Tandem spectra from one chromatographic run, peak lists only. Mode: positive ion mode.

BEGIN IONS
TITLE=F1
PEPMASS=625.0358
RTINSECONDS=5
477.9891 4
540.0053 12
558.0170 3
622.0289 100
623.0319 18
END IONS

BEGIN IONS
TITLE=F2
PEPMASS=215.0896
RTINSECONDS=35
107.0730 27
115.0545 29
123.0922 31
135.0905 30
144.0791 56
145.0779 36
151.0608 48
155.0354 46
169.0390 40
172.0762 55
173.0820 48
174.0886 80
188.0721 100
190.0851 42
END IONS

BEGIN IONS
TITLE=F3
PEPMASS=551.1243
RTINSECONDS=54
117.0343 4
135.0443 8
138.0664 4
145.0274 11
163.0387 91
164.0434 7
195.0875 100
196.0902 8
273.0266 4
393.0501 5
411.0600 7
429.0709 12
END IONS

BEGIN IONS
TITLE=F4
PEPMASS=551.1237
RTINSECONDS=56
135.0444 6
138.0665 8
145.0261 5
163.0390 57
164.0393 5
195.0873 100
196.0899 11
411.0583 5
429.0709 8
549.1953 3
END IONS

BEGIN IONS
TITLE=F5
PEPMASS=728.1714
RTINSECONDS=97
163.0385 28
164.0425 3
215.0530 8
359.0714 3
374.0772 4
377.0839 100
378.0861 12
END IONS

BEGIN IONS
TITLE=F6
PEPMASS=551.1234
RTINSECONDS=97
138.0670 6
163.0393 56
164.0440 6
195.0881 100
196.0902 10
197.1268 7
267.0378 3
345.0474 4
END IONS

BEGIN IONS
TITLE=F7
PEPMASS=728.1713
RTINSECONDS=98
163.0393 22
164.0437 3
215.0525 11
359.0744 4
374.0747 6
377.0850 100
378.0899 14
END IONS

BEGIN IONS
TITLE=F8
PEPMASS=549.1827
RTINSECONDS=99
138.0678 4
163.0383 66
164.0405 8
195.0880 100
196.0878 11
197.1264 7
405.0689 3
429.0777 4
END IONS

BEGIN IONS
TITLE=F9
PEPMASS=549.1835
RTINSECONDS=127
138.0661 6
163.0390 24
195.0876 100
196.0903 11
END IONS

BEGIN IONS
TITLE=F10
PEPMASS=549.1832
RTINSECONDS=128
138.0661 6
163.0390 24
195.0878 100
196.0905 11
END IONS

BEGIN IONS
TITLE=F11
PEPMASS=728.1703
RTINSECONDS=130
163.0388 27
374.0756 4
377.0841 100
378.0870 13
585.1118 3
END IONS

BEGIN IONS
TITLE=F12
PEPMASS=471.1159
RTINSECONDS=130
135.0441 19
138.0541 5
145.0311 8
163.0396 100
164.0402 9
195.0873 19
203.0214 7
231.0167 9
249.0266 9
255.0190 10
273.0275 19
393.0486 7
411.0617 21
429.0705 18
END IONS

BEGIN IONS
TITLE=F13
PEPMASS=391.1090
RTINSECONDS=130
135.0443 7
138.0658 17
143.0018 3
145.0304 3
163.0385 18
195.0876 100
196.0905 11
287.0628 4
END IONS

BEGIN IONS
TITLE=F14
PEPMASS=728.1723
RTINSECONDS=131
163.0394 15
359.0732 3
377.0849 100
378.0885 12
END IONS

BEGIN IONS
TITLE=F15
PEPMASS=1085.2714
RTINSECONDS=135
163.0386 14
377.0841 100
378.0874 18
379.0915 3
747.1443 7
748.1476 3
END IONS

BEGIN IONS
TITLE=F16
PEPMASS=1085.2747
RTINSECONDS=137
163.0386 16
374.0757 4
377.0845 100
378.0887 20
379.0906 3
747.1428 7
748.1461 3
END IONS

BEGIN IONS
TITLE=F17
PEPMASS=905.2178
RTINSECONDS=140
163.0394 100
164.0415 8
195.0892 19
374.0763 16
551.1326 9
552.1436 5
585.1187 8
586.1195 5
747.1395 28
748.1453 19
749.1521 12
765.1635 5
END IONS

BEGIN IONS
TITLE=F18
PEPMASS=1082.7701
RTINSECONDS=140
163.0386 18
355.1042 4
377.0839 100
378.0877 14
747.1440 3
END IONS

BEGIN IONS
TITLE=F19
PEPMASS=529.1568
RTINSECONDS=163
117.0336 9
135.0449 14
138.0634 5
145.0276 6
163.0391 100
164.0429 10
195.0877 66
196.0928 4
527.1895 5
END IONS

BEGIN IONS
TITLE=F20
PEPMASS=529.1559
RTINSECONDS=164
117.0317 4
135.0425 6
145.0284 6
163.0390 100
164.0407 11
195.0877 65
196.0898 5
END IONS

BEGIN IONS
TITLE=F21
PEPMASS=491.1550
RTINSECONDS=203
137.0235 100
137.0598 5
138.0264 10
145.0275 4
161.0578 12
163.0385 9
189.0534 26
190.0565 5
207.0652 11
229.0451 5
257.0823 6
271.0957 23
297.0751 12
489.2093 5
END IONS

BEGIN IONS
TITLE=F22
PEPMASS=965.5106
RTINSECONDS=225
109.1014 4
145.0494 8
163.0410 9
229.1207 6
239.1798 7
257.1506 6
285.1837 100
286.1881 29
303.1946 51
304.1997 7
325.1147 5
485.1093 7
963.2725 4
END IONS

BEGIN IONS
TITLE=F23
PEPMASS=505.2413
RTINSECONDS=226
137.0226 5
137.0565 5
153.0558 5
163.0391 19
175.0395 5
195.0838 8
240.1032 4
265.0892 6
273.0869 6
311.0931 8
347.1897 7
503.1707 7
503.2314 5
505.2414 100
END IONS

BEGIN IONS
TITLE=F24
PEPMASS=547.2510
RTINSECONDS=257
110.0694 7
163.0386 23
220.0990 4
245.0645 10
325.1048 6
337.0770 5
524.5350 5
544.2205 8
545.2163 6
547.2505 100
END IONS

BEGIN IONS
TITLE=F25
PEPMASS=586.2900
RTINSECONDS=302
247.1150 46
287.1042 76
357.2002 70
558.0156 100
END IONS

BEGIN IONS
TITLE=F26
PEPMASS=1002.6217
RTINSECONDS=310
177.0542 6
180.1033 7
574.3517 5
760.4617 5
1000.4932 6
1002.6215 100
END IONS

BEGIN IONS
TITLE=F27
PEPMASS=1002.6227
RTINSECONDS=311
163.0369 3
180.1013 3
293.1868 2
390.2404 4
466.3035 2
489.2975 3
514.1868 2
590.3472 3
671.4286 3
689.4276 3
760.4625 6
761.4622 3
873.5447 2
1002.6222 100
END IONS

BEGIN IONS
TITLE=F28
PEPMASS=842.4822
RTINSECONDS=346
72.0847 6
227.1780 5
295.1653 8
313.1742 16
394.2366 37
395.2426 10
412.2439 66
413.2458 17
483.2827 100
483.3422 6
484.2870 24
485.2814 6
596.3641 23
597.3744 11
END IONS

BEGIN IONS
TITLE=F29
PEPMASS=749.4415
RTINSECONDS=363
338.2020 1
437.2724 1
523.2782 3
590.3528 2
591.3593 1
592.3346 1
618.3467 2
636.3565 17
637.3577 6
638.3711 2
705.4088 1
706.4151 1
749.4431 100
END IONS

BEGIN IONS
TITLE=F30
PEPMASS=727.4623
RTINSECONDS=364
185.1301 7
295.1643 30
313.1756 60
314.1793 13
366.2422 8
384.2485 15
385.2508 7
394.2334 74
395.2370 25
412.2447 100
413.2475 29
483.2809 83
484.2832 25
596.3647 7
END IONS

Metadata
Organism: Coffea arabica
Instrument: maXis
Study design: Coffee products (ground, whole-bean and brewed) were profiled by untargeted LC-MS/MS as part of a food metabolomics class project. The design compares solid coffee extracts with brewed liquid coffee extracts across commercial products.
Preparation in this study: Solid coffee extracted in ethanol-water 19:1, brewed coffee in ethanol-water 9:1 (FoodOmics protocol); sulfadimethoxine internal standard; C18 reverse-phase UHPLC, Bruker maXis Impact HD, ESI positive, MS/MS.
Method: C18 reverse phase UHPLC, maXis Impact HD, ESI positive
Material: brewed liquid coffee
Coffee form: whole beans
Extract: ethanol-water (9:1)
Latitude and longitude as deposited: 32.87 N, 117.23 W
Study: Sytem wide MS class 2018 Food group 3 coffee
Keywords: coffee, food, GFOP
